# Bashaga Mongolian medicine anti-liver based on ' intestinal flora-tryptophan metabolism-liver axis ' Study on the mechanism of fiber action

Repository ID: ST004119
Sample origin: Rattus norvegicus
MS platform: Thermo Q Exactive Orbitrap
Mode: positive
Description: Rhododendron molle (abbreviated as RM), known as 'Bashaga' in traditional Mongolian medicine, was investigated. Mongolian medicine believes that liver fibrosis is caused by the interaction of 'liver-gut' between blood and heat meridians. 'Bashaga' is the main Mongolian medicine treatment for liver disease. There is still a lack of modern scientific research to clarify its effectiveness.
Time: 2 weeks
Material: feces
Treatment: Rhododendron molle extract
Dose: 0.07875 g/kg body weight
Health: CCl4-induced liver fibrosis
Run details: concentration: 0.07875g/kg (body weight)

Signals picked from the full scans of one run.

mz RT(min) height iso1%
446.300 3.93 2.3e5 -
517.329 3.97 1.2e6 -
211.097 3.97 7.4e5 -
243.120 3.97 7.2e5 -
251.201 3.97 6.1e5 -
239.055 3.97 5.4e5 -
909.425 4.00 1.7e6 50
367.210 4.00 1.6e6 -
639.291 4.00 1.5e6 40
327.159 4.00 1.0e6 -
887.443 4.00 9.9e5 -
661.273 4.00 9.1e5 -
327.217 4.00 7.3e5 -
480.317 4.00 7.1e5 -
607.179 4.00 5.1e5 -
343.263 4.00 4.4e5 -
186.222 4.00 4.1e5 -
194.118 4.00 3.8e5 -
273.148 4.00 3.7e5 -
343.118 4.00 3.6e5 -
153.055 4.00 3.2e5 -
111.985 4.00 2.8e5 -
401.269 4.00 2.7e5 -
435.236 4.00 2.3e5 -
363.180 4.04 2.2e6 23
635.307 4.04 1.9e6 47
432.242 4.04 1.7e6 25
602.223 4.04 1.4e6 41
267.138 4.04 1.3e6 -
246.243 4.04 1.2e6 -
403.353 4.04 1.1e6 -
567.186 4.04 9.7e5 33
222.113 4.04 9.1e5 -
657.290 4.04 6.8e5 -
303.232 4.04 4.6e5 -
585.197 4.04 4.6e5 -
114.074 4.04 4.2e5 -
315.123 4.04 4.1e5 -
221.117 4.04 3.7e5 -
321.169 4.04 3.0e5 -
